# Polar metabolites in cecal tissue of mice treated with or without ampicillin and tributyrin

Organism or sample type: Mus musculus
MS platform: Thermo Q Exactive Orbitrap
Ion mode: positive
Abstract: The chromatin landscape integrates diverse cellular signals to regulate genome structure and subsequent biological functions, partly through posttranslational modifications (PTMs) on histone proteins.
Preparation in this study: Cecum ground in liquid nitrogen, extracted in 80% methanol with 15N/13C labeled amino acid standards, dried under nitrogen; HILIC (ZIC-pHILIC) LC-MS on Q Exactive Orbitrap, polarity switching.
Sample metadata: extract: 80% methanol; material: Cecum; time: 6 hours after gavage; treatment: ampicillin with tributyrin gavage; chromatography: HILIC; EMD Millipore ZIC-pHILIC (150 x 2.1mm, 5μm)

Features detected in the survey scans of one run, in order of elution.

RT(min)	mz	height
4.87	150.058	1.7e5
4.87	97.040	1.5e5
4.87	368.279	1.3e5
4.87	200.074	1.2e5
4.87	216.069	1.0e5
4.87	132.011	9.4e4
4.87	144.066	8.5e4
4.87	232.100	8.5e4
4.87	303.174	7.5e4
4.87	164.082	7.5e4
4.87	317.189	7.1e4
4.87	146.060	6.2e4
4.87	333.264	6.1e4
4.87	348.274	5.8e4
4.87	205.097	5.3e4
4.87	442.352	6.3e5
4.87	444.369	5.1e5
4.87	494.361	5.1e5
4.87	508.340	5.1e5
4.87	550.277	4.4e5
4.87	510.392	4.2e5
4.87	462.296	4.1e5
4.87	865.408	4.1e5
4.87	440.336	3.9e5
4.87	574.278	2.8e5
4.87	452.313	2.6e5
4.90	69.045	7.0e5
4.90	147.076	5.7e5
4.90	230.175	3.4e5
4.90	258.243	2.6e5
4.90	212.164	2.5e5
4.90	318.300	2.3e5
4.90	416.337	1.7e5
4.90	154.050	1.5e5
4.90	97.076	1.5e5
4.90	316.248	1.5e5
4.90	302.196	1.3e5
4.90	102.055	1.1e5
4.90	72.976	9.7e4
4.90	136.039	9.3e4
4.90	206.085	8.2e4
4.90	414.321	8.1e4
4.90	267.134	8.0e4
4.90	342.264	7.5e4
4.90	245.096	7.0e4
4.90	353.232	6.9e4
4.90	216.123	6.6e4
4.90	201.112	5.8e4
4.90	504.309	6.4e5
4.90	514.283	5.7e5
4.90	666.433	4.2e5
4.90	471.281	2.9e5
4.90	481.400	2.9e5
4.90	694.463	2.5e5
4.90	484.282	1.4e5
4.90	652.417	1.3e5
4.93	132.102	6.4e5
4.93	388.306	1.1e5
4.93	386.290	9.7e4
4.93	176.128	9.3e4
4.93	314.232	8.5e4
4.93	246.134	8.4e4
4.93	398.194	7.4e4
4.93	332.331	6.7e4
4.93	362.253	5.5e4
4.93	251.114	5.2e4
4.93	605.550	4.5e5
4.93	469.349	2.3e5
4.93	816.571	2.1e5
4.93	786.528	1.9e5
4.93	651.534	1.6e5
4.93	844.606	1.5e5
4.93	835.532	1.1e5
4.93	746.533	7.8e4
4.96	170.092	2.3e5
4.96	204.069	2.1e5
4.96	186.058	1.4e5
4.96	228.269	1.2e5
4.96	384.274	7.5e4
4.96	208.076	5.4e4
4.96	762.527	5.9e5
4.96	840.573	5.7e5
4.96	732.605	1.5e5
4.96	810.527	1.4e5
4.96	722.588	1.0e5
4.96	846.620	9.5e4
4.96	714.505	8.7e4
4.96	773.624	7.5e4
4.96	602.522	6.7e4
4.99	198.149	3.1e5
4.99	196.076	1.1e5
4.99	284.331	8.5e4
4.99	284.295	7.6e4
4.99	286.310	7.1e4
4.99	763.593	2.1e5
4.99	735.572	1.7e5
4.99	812.670	1.6e5
4.99	774.599	1.5e5
4.99	837.617	1.4e5
4.99	785.652	1.2e5
4.99	773.587	1.2e5
4.99	610.371	1.1e5
4.99	767.577	1.1e5
4.99	691.364	1.1e5
4.99	743.577	1.0e5
4.99	771.608	9.7e4
4.99	842.583	9.1e4
4.99	844.677	7.6e4
4.99	864.571	7.0e4
4.99	704.522	7.0e4
4.99	774.634	6.3e4
4.99	819.594	5.9e4
5.02	127.050	4.2e5
5.02	216.159	3.3e5
5.02	126.055	1.2e5
5.02	187.096	9.1e4
5.02	87.055	8.7e4
5.02	304.300	7.1e4
5.02	250.128	6.2e4
5.02	243.098	5.9e4
5.02	188.092	5.6e4
5.02	790.619	1.9e5
5.02	690.506	1.9e5
5.02	654.331	1.9e5
5.02	730.572	1.5e5
5.02	706.538	1.4e5
5.02	769.593	1.0e5
5.02	839.633	9.8e4
5.02	778.573	9.5e4
5.02	796.583	9.1e4
5.02	757.620	7.1e4
5.02	727.545	7.0e4
5.02	723.515	6.3e4
5.02	609.467	5.1e4
5.05	235.119	5.7e5
5.05	168.102	6.4e4
5.05	748.526	2.5e5
5.05	815.691	9.5e4
5.05	717.525	7.2e4
5.05	830.568	6.2e4
5.05	800.615	6.0e4
5.08	740.522	1.4e5
5.08	691.509	7.5e4
5.08	816.644	6.0e4
5.11	838.630	1.9e5
5.11	832.583	1.3e5
5.11	780.588	1.0e5
5.11	795.607	7.6e4
5.11	731.576	5.8e4
5.14	116.070	5.2e5
5.14	106.086	4.7e5
5.14	176.092	7.9e4
5.14	226.119	5.3e4
5.14	743.541	1.0e5
5.14	748.611	6.5e4
5.14	693.525	5.8e4
5.17	288.217	9.3e4
5.17	498.306	2.8e5
5.17	475.325	1.4e5
5.17	719.540	9.6e4
5.17	491.299	6.2e4
5.17	797.587	5.9e4
5.17	840.643	5.2e4
5.17	662.571	5.1e4
5.20	637.304	1.2e5
5.20	776.557	1.2e5
5.20	655.335	8.0e4
5.20	767.540	6.8e4
5.20	815.634	6.4e4
5.20	792.590	5.6e4
5.23	663.454	8.0e4
5.23	870.693	7.2e4
5.26	139.050	6.4e4
5.35	313.176	6.1e4
5.38	330.264	2.8e5
5.39	716.557	5.3e4
5.42	774.541	8.6e4
5.44	118.122	1.1e5
5.45	621.304	1.8e5
5.45	605.308	6.7e4
5.45	638.334	6.6e4
5.47	204.123	1.5e5
5.47	212.059	9.2e4
5.47	103.050	6.8e4
5.48	583.324	3.0e5
5.48	603.292	2.1e5
5.48	623.318	9.1e4
5.48	734.271	6.2e4
5.51	72.976	5.7e4
5.51	599.319	2.6e5
5.51	601.335	2.1e5
5.54	351.017	6.8e5
5.54	368.044	1.6e5
5.54	245.138	1.2e5
5.54	202.053	9.5e4
5.54	280.176	6.9e4
5.54	256.077	6.8e4
5.54	581.309	3.2e5
5.54	450.270	1.4e5
5.54	584.327	8.8e4
